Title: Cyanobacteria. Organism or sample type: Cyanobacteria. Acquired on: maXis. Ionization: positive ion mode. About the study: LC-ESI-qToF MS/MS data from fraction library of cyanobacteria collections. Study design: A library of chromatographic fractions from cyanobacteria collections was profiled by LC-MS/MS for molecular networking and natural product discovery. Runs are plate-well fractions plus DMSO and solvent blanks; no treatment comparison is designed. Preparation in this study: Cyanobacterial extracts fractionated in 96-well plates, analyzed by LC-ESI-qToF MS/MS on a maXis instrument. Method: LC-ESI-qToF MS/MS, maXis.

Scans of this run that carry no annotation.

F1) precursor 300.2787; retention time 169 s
140.1464 15
162.9730 15
166.1018 6
181.0014 6
188.9975 10
213.1471 5
225.0386 8
234.0115 6
240.9877 5
242.9922 6
245.9641 6
251.2044 5
254.0704 6
254.1180 5
257.2452 7
263.1275 6
263.2857 6
263.7368 8
283.1707 5
292.2703 5
298.1773 6
300.2785 100

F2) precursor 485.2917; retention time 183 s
215.1889 68
218.1183 89
219.0835 75
225.1611 68
249.1143 60
288.9319 62
319.2332 63
387.1318 60
395.2842 63
407.1865 65
410.0524 86
412.2766 69
413.2749 69
428.0634 65
430.2993 89
431.2951 95
442.2954 100
448.2952 83
449.3046 71
467.3173 60
469.2045 62
470.2855 91

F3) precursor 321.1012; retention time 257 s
101.0038 7
141.0918 7
162.9746 8
180.9828 8
185.1295 7
194.9899 8
201.0899 10
229.9920 7
240.9897 9
283.1324 8
285.1230 69
286.1266 20
287.1204 15
287.1856 8
300.9214 9
301.8820 7
306.7038 6
316.3430 8
319.1300 9
319.2235 31
321.1009 100

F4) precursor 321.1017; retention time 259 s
91.0147 7
111.1181 5
162.9745 6
192.8889 4
204.9435 4
222.0184 5
242.0995 4
245.2217 4
249.1519 4
252.0852 5
260.1272 4
269.0620 4
275.1355 4
278.9018 4
285.1229 56
286.1245 10
287.1212 21
309.0822 4
319.0992 4
319.1364 7
319.2192 10
321.1002 100

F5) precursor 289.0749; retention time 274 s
105.9617 7
113.0799 8
140.1053 7
140.9547 7
141.9844 8
163.0758 7
177.9778 7
192.0689 7
230.9588 6
237.8758 8
245.9236 6
246.0704 8
251.0468 7
253.0958 100
254.0971 12
255.0959 26
269.0492 7
271.9099 7
273.2221 12
287.1165 7
287.3138 8
289.0713 64

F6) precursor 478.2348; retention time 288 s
151.0852 2
164.8907 2
179.1132 3
257.0706 2
261.1070 2
274.9406 2
284.8460 2
298.9358 2
328.7704 3
351.1259 3
374.4207 3
391.8015 2
392.8698 2
419.0967 2
419.1293 3
423.1769 4
428.1742 2
434.9133 4
437.0244 2
441.2952 3
473.1354 2
478.2331 100

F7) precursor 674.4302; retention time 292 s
197.0518 58
206.0991 58
226.9595 61
294.9303 53
308.2256 49
331.2924 69
332.9773 56
370.9515 62
400.9986 65
405.9197 58
412.8540 49
438.1695 50
471.8940 85
515.3096 36
516.3105 38
517.3173 56
531.0004 50
583.8196 49
596.0883 61
607.4590 51
671.2882 44
674.4279 100

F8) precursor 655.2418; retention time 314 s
109.1026 7
222.1806 22
243.9577 10
250.1785 100
251.1837 26
251.2230 8
278.2205 8
279.9261 8
303.9702 9
346.7091 12
363.2627 39
364.2657 9
365.2805 9
373.1930 8
476.3435 49
477.3514 10
479.3372 9
508.1952 7
523.6325 7
606.1443 7
611.8514 9
655.2402 22

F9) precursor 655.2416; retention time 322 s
250.1811 15
251.1812 6
363.2618 10
364.2646 10
476.3456 9
477.3514 9
497.2531 6
510.2122 4
525.2011 6
533.2178 5
551.2274 4
552.2328 7
553.2130 6
568.2307 15
569.2410 6
577.2451 4
580.1909 5
582.7476 4
583.2300 7
596.2233 7
611.2388 5
655.2395 100

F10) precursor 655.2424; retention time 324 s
250.1768 5
282.3092 4
363.2650 4
419.1867 3
436.2138 3
477.3574 3
494.2300 3
505.0557 4
509.2202 4
521.2112 4
523.1935 5
533.2415 5
539.2252 9
540.2339 10
551.2275 4
552.2318 4
553.2084 10
554.2180 3
568.2310 16
569.2256 9
611.2463 3
655.2413 100

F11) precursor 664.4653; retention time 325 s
125.0976 23
197.1524 16
233.1508 18
233.1888 49
234.1973 16
247.1361 26
260.2204 21
301.1883 20
303.1905 19
319.0496 18
347.8372 16
396.9042 17
504.8455 27
513.2335 19
528.7374 16
557.2898 16
572.9070 19
614.1635 20
647.4327 36
648.4441 23
661.4377 19
664.4631 100

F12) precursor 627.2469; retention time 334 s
169.1060 5
226.9517 5
290.1780 5
313.2810 5
344.1533 6
394.8643 5
449.1859 5
476.1791 5
503.2109 7
531.2017 6
534.2013 5
540.2189 6
549.2106 9
550.2180 16
567.2304 6
568.2319 7
577.2084 11
579.0082 5
609.2283 14
610.2278 6
625.3945 25
627.2429 100

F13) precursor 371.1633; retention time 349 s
133.9804 8
135.1163 10
158.9724 8
173.0735 7
203.1810 7
211.0082 8
241.8830 7
288.9369 8
293.2171 7
298.0730 10
301.1839 9
323.2548 9
328.1928 8
331.8817 10
333.2718 7
336.0680 8
336.3015 7
346.2393 7
366.4118 7
369.2479 8
369.3779 7
371.1651 100

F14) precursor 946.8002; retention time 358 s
318.0212 9
350.9908 9
353.9890 8
380.2514 8
408.9442 17
409.9480 9
410.9457 52
412.9427 9
444.9168 15
446.9195 31
447.9225 10
448.9198 10
450.9078 9
480.9012 22
481.9016 10
482.8965 84
483.8971 18
484.8937 100
485.8958 11
486.8945 38
488.8888 13
607.2979 9

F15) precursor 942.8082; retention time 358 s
185.9966 6
257.9469 12
287.1723 6
315.0182 7
317.0091 11
325.0753 6
408.9469 20
409.9422 8
410.9407 25
411.9461 8
412.9403 6
444.9204 11
445.9139 10
446.9186 11
448.9188 26
480.8990 56
481.9039 11
482.8975 100
483.8997 19
484.8940 64
485.8971 12
486.8862 18

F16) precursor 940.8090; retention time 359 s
165.0162 6
313.2640 6
315.0094 8
352.9865 16
408.9488 10
410.9460 11
412.9385 8
444.9257 18
446.9204 16
447.9306 6
448.9294 7
480.9049 44
481.9020 7
482.8963 100
483.9019 10
484.4193 6
484.8935 57
485.9055 7
486.9024 15
504.1396 6
667.2811 5
850.7448 6

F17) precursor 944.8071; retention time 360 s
185.9936 5
226.9511 4
315.0145 4
350.9995 4
408.9467 6
409.9492 5
410.9462 9
412.9382 7
444.9271 3
446.9205 17
448.9171 10
450.9113 4
480.9026 44
481.9028 11
482.8965 100
483.9030 26
484.8944 99
485.8969 16
486.8935 47
487.8958 10
488.8877 8
871.2534 4

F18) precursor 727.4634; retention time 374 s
263.1341 2
265.9633 2
271.2278 2
294.2131 2
351.0219 2
364.9503 2
419.2357 2
439.8211 2
460.8314 2
463.2613 2
507.1647 2
509.0579 2
549.2567 2
564.7097 2
586.9788 2
641.3488 2
680.7252 2
686.2092 2
690.9094 2
723.5081 3
725.5302 2
727.4625 100

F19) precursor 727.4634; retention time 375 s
171.1048 3
200.9485 4
232.1215 3
243.1100 2
245.1375 6
271.1520 2
313.2670 3
344.8626 2
380.8447 3
462.2803 3
465.2591 3
469.2558 2
516.1182 3
641.3682 4
654.6724 3
656.3386 3
685.4422 3
710.7610 4
718.0808 2
723.2313 3
724.2646 3
727.4586 100

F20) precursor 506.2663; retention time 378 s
95.0824 4
136.1129 8
142.9129 4
148.0735 4
150.0910 4
163.1445 3
164.1091 18
166.0862 4
188.0653 6
192.1022 10
201.1063 3
227.1060 4
288.7825 4
316.8026 4
321.7279 4
369.2011 4
370.2688 3
375.2179 5
434.2383 9
465.7052 3
501.0773 4
506.2625 100

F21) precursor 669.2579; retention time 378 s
218.1943 7
259.9470 7
276.9305 8
370.1884 7
406.1917 8
503.2091 8
534.2145 12
539.2311 17
540.2288 11
551.2236 7
553.2460 23
554.2545 15
555.2551 15
567.2242 36
568.2253 11
582.2465 42
583.2475 28
589.8886 9
620.5165 7
638.2463 8
667.2300 10
669.2532 100

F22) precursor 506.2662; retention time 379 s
97.0664 1
107.0502 1
119.0855 1
136.0755 1
148.0752 1
164.0687 1
164.1067 6
166.0862 2
180.0226 1
188.0737 1
192.1024 4
199.0992 1
231.0826 1
232.1018 2
249.0889 2
370.2703 2
434.2421 2
467.7910 1
498.0130 2
504.2426 1
504.3532 2
506.2656 100

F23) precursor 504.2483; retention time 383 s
127.0371 11
130.0222 12
134.0932 11
164.1044 11
166.0889 11
215.0894 12
260.2073 13
262.0824 11
265.1652 11
276.1035 15
316.1728 14
359.2093 14
362.8353 17
420.2547 11
421.2240 42
443.1493 15
465.7788 12
468.2949 11
485.3519 16
486.3585 18
487.3667 12
504.2466 100

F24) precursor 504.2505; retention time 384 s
113.0968 2
129.0528 2
136.0501 1
165.0979 2
279.2010 2
359.2026 3
360.2046 2
375.6813 1
381.1887 1
421.2141 4
445.2216 3
448.0987 2
460.8226 2
485.3456 6
486.3492 3
487.3673 2
502.0989 1
502.2015 2
502.2551 2
502.3197 2
502.3657 3
504.2490 100

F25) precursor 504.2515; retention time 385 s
133.0838 1
157.0633 1
247.2078 1
259.1271 1
260.1367 1
264.9092 1
291.2250 1
292.2463 1
297.9662 1
359.2029 2
360.2076 1
378.9091 1
421.2299 1
442.3076 1
444.2289 1
445.2192 1
452.2579 1
485.3440 4
486.3484 2
501.2837 1
502.3735 4
504.2487 100

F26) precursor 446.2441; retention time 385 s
226.9474 4
242.9177 4
261.0202 4
264.9351 5
270.8736 4
271.1750 4
317.2070 4
324.7124 4
332.9699 4
341.6914 4
358.1534 4
400.2176 4
401.2455 4
404.8015 4
419.2638 5
427.8448 4
443.2943 4
443.3199 8
444.2686 4
444.2979 3
446.2432 100

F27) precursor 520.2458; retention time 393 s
77.0900 2
136.0804 3
174.0306 2
188.0740 2
219.0453 2
226.9443 2
276.9545 2
278.2145 2
327.1670 2
347.6592 2
408.2290 2
429.8485 2
438.1991 2
446.2179 2
453.1520 2
456.1991 2
463.2101 2
482.1217 2
498.4980 2
517.2239 3
517.3630 4
520.2429 100

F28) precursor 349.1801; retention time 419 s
117.9589 5
155.1759 6
156.0101 7
201.0841 6
219.0216 6
222.9119 5
232.9289 5
249.1205 6
265.1458 5
271.1162 5
288.1779 6
292.2022 5
302.1655 5
306.1084 5
309.1033 5
320.9008 5
324.7556 5
329.1244 5
337.8543 7
347.2194 5
347.2561 6
349.1794 100

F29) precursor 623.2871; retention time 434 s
211.1324 8
221.1059 7
301.1740 9
375.1876 7
424.8943 8
469.9719 8
476.2272 7
506.1474 10
509.8257 7
528.3482 7
536.2783 8
544.2721 7
561.2506 39
562.2485 15
563.2549 15
573.2831 7
574.2570 8
574.8328 11
601.1427 7
620.4111 14
620.4514 7
623.2833 100

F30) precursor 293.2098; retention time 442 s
99.0988 6
149.0229 5
150.0280 6
158.9624 9
160.1342 33
160.1622 4
161.1252 6
187.0600 6
192.1463 6
227.9503 5
243.9086 6
248.8884 5
271.9429 6
273.0962 7
273.2146 12
273.2409 7
274.1101 7
291.0708 5
291.1918 6
291.2267 8
293.2085 100

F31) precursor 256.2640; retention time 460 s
102.1010 4
139.9900 4
167.9720 6
189.1564 4
215.1481 4
239.1453 4
256.2640 100

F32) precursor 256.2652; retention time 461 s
99.0827 5
113.9640 6
119.0833 4
128.1093 5
133.0970 6
134.0124 5
155.1088 6
158.0800 4
170.9302 9
174.0906 6
211.1263 4
237.1146 6
239.1452 4
254.1420 6
256.2652 100

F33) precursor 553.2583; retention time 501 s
158.9695 6
177.1209 8
226.9501 6
262.9205 6
294.2466 7
297.2072 8
368.0167 7
391.2031 6
430.9168 6
451.1830 6
458.8800 6
461.2749 7
486.8435 7
489.7197 7
497.3599 6
533.2814 6
548.7613 6
550.3055 6
551.1065 11
551.2444 6
551.3511 21
553.2551 100

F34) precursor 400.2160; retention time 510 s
156.1294 16
226.9504 11
243.0697 21
250.0102 15
262.9240 13
265.9623 11
288.8742 12
331.0624 15
397.1816 12
400.2157 100

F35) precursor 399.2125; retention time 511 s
113.0990 2
136.9337 2
193.0134 2
209.1792 2
210.0898 2
237.0875 2
251.1256 2
251.1540 2
267.1754 2
273.9617 2
280.1098 2
290.9654 2
305.8474 2
307.8730 3
313.8488 2
329.0957 2
330.0676 2
371.4272 2
391.7310 2
397.1903 2
397.2427 2
399.2123 100

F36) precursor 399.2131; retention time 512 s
105.0336 4
129.9918 4
172.0408 5
183.1095 5
231.0828 4
251.9178 5
283.2596 5
304.9500 5
325.2975 4
332.0955 4
338.0629 7
362.6953 6
397.1818 7
397.2281 8
397.6698 5
399.2122 100

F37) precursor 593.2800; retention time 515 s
242.9298 5
260.0818 5
362.9182 5
396.0157 5
460.2460 7
461.2791 5
475.3235 5
505.2146 8
525.2849 13
529.3177 5
533.2599 7
533.6169 6
534.2565 12
548.2671 5
564.2498 5
565.2408 6
573.3967 6
575.7247 5
579.5322 6
590.4445 5
590.6526 5
593.2753 100

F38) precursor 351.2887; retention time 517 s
95.0865 8
117.9979 8
129.1546 7
135.1139 9
177.1636 7
194.0711 7
205.1944 6
213.0222 7
221.0647 8
223.2360 6
267.1005 6
275.2644 7
279.1014 7
283.1793 9
304.6999 10
305.2734 6
309.0930 7
316.1731 6
333.2852 10
334.1188 7
349.1843 71
351.2868 100

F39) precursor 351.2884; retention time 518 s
99.0848 4
115.0738 4
127.1497 5
149.0204 4
167.1424 5
191.1790 7
255.2329 7
261.0912 5
261.2874 5
281.9081 4
290.1748 4
293.2852 8
294.3018 4
311.1528 7
312.3099 6
318.1686 4
331.2995 6
332.3143 4
333.2773 10
334.2716 4
349.1848 37
351.2870 100

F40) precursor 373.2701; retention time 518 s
104.9888 7
342.2733 7
345.1698 5
370.4305 6
371.1648 12
371.2047 7
371.2737 5
373.2693 100

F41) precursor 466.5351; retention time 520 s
237.1210 9
262.9207 8
271.1553 9
298.1723 9
298.2410 8
327.9361 9
348.0670 7
367.1393 8
382.2014 10
383.9777 8
397.2925 7
424.1559 8
428.3513 8
463.2803 9
463.7809 10
464.3201 8
466.5337 100

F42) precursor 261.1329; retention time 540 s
97.1154 6
111.1158 4
155.1038 4
157.0108 4
167.0391 5
169.0334 4
258.2747 4
259.0811 11
259.1134 3
259.1454 6
259.1775 5
259.2863 5
261.1304 100

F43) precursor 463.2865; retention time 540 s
240.9702 31
242.2840 30
244.8475 26
327.9252 21
379.1373 43
380.8210 26
381.2989 27
393.9584 26
394.2078 40
432.9228 30
442.2987 30
442.8681 31
460.8082 41
461.2577 35
461.2961 33
463.2834 100

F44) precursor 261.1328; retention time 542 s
72.9547 5
130.9999 6
157.8825 4
160.9128 6
186.1299 5
187.0582 4
208.1358 13
213.1498 5
217.1433 5
219.1157 5
244.9506 4
245.1437 6
259.0782 3
259.1120 13
259.1523 3
259.2834 6
261.1324 100

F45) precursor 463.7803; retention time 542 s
111.1201 62
184.8857 75
190.1592 72
208.1010 54
219.0833 59
226.9547 82
242.2977 72
268.9673 59
269.0946 56
303.8837 82
326.0731 65
337.1557 53
364.1975 78
377.0054 56
427.2851 51
452.7955 65
461.2069 56
463.7767 100

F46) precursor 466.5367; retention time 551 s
174.9899 5
224.9399 4
242.2849 4
265.9685 5
301.1744 6
328.9255 5
332.8245 4
336.8012 4
349.8962 4
381.1593 4
422.8248 4
446.2843 4
458.7865 5
463.1364 4
463.2668 5
463.3506 4
463.7797 5
464.2986 5
466.5332 100

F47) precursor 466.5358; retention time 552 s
200.9482 2
209.1183 2
213.1321 2
227.9645 2
242.2858 2
264.9217 3
265.9626 6
301.1762 3
314.7972 3
329.1526 2
334.8787 3
398.8922 3
422.3742 3
424.1922 2
437.8478 3
458.7646 3
460.2706 2
463.2830 5
463.7774 4
464.2742 4
464.7817 2
466.5343 100

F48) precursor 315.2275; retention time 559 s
118.0282 6
159.1330 5
160.9862 4
209.1217 5
230.8862 4
251.9147 4
264.0582 4
277.2194 5
283.1927 4
313.1854 9
313.2122 7
315.2254 100

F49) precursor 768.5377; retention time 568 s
158.9646 8
226.9510 12
411.2823 7
430.9193 6
431.9136 6
498.8530 7
498.9090 9
566.8896 15
578.4767 12
620.4932 7
638.4921 8
677.5065 9
678.4947 6
679.5219 17
680.5338 12
689.5389 6
733.4949 12
751.5167 12
752.5123 9
765.5466 16
766.5304 11
768.5319 100

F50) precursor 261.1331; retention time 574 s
163.9261 4
189.1561 4
259.0800 11
259.1174 4
259.1650 4
259.2899 3
261.1307 100

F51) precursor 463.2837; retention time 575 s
90.9786 69
158.9672 94
207.0973 89
220.0979 67
226.9553 93
241.2795 96
289.1719 69
301.8022 74
320.1666 76
337.6529 80
375.2531 65
393.2048 57
413.7803 94
421.8024 100
447.3657 98
461.2979 82
461.3615 69

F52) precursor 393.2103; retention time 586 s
167.0419 8
184.8911 7
191.0908 5
195.1176 5
226.9586 6
227.2023 5
229.1112 6
252.8788 7
255.2295 6
257.9233 6
265.9760 5
347.1691 7
348.3159 7
362.2441 5
389.2686 5
389.4139 5
390.1015 5
390.1801 5
390.2582 9
390.3610 9
391.2502 7
393.2087 100

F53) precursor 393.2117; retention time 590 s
140.0676 5
158.9612 5
226.9595 5
231.1433 6
265.9632 6
313.1299 5
326.0770 6
329.2473 5
342.0119 7
350.2764 4
353.2831 6
358.2290 6
361.2072 5
386.1300 5
391.1984 9
393.2094 100

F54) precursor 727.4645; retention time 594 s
214.1331 11
252.8804 9
253.8736 8
254.8640 11
267.8294 10
317.2177 9
330.9139 9
391.8961 9
454.9156 9
457.8579 10
474.3744 8
499.3821 8
517.9330 11
522.7999 11
524.8406 8
551.3058 8
567.8207 10
607.4272 11
708.5747 9
721.9796 8
723.8525 10
727.4592 100

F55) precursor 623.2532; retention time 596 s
226.9508 7
491.2073 6
492.2013 6
501.2257 6
502.2227 7
519.2394 6
528.7378 7
536.2382 19
537.2401 16
539.1542 6
551.2509 6
563.2350 7
579.2538 6
579.7429 6
583.7288 6
601.2554 8
601.7542 6
605.2434 7
614.2502 8
620.4570 6
621.4608 8
623.2493 100

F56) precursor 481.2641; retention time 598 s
133.0835 5
136.1151 6
145.0673 7
166.0891 12
188.1011 7
207.8773 5
245.1346 5
265.9615 5
272.1561 6
376.8744 5
415.2759 7
441.2847 8
442.2995 5
444.8103 5
445.3019 5
448.2589 5
452.4868 7
474.8083 6
478.2884 5
478.7716 11
479.2699 5
481.2628 100

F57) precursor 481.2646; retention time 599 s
172.1156 8
226.9533 8
227.9586 7
242.8771 7
251.1283 7
285.1448 6
307.8898 7
346.9055 9
347.8959 7
352.7983 7
363.9465 7
377.7474 7
395.1173 6
395.1924 9
413.2444 7
417.1835 7
441.3033 9
447.3105 11
479.3285 8
479.3763 6
479.4155 7
481.2623 100

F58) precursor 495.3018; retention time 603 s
158.9672 11
178.9641 8
222.9742 10
226.9532 53
227.0013 8
227.9559 9
257.0259 10
288.9166 9
294.9293 9
357.1258 9
362.9291 20
412.1221 8
413.2784 8
414.2706 8
453.7786 9
455.3112 8
465.2076 8
492.5120 10
492.5684 9
493.3168 8
493.7805 9
495.2991 100

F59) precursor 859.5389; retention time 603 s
156.1567 7
226.9516 10
265.9657 5
284.9669 5
320.8828 5
362.9298 8
413.2568 10
414.2714 5
443.8828 5
457.8535 5
466.5345 100
467.5388 27
468.5352 5
469.2921 14
470.2965 6
472.8886 8
580.2977 5
612.4920 6
791.5373 7
842.7975 6
845.5790 8
859.5301 19

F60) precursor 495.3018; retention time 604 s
103.0422 4
108.0802 4
125.1109 4
158.9597 4
184.8939 4
199.0853 5
216.2411 4
226.9516 15
261.1103 4
294.9488 5
317.0795 4
318.7935 4
362.9401 4
414.2743 4
424.8901 4
458.9317 4
471.7901 4
492.5519 4
493.2147 5
493.5351 5
493.7806 5
495.2983 100

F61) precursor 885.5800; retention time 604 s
158.9684 5
164.9572 5
226.9510 14
301.1507 13
315.1812 5
353.8088 5
362.9208 6
413.2657 26
415.2696 9
419.7531 6
430.9214 8
447.2816 7
492.5536 6
494.5591 26
495.2984 100
496.3021 33
496.5901 5
497.3109 8
563.7307 5
614.3851 6
623.4609 6
885.5758 12

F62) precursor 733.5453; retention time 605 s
158.9626 8
211.1325 8
226.9514 26
254.8928 8
255.1980 7
303.2079 7
362.9372 8
363.9343 7
374.3172 7
377.9764 9
395.1774 7
418.8772 7
430.9120 7
441.3040 9
461.0194 8
463.0985 8
657.6606 7
664.4716 7
729.4632 9
730.4758 11
731.3852 7
733.5420 100

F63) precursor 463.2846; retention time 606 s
121.0681 39
158.9623 100
208.9922 34
215.2532 36
217.0644 32
226.9517 64
232.1248 31
244.1329 45
261.1041 41
289.1824 33
309.1560 37
328.7239 32
343.0212 41
380.9462 39
414.8827 32
422.8090 32
423.3330 42
431.2772 39
452.2903 46
454.8311 52
461.1659 39
461.2995 44
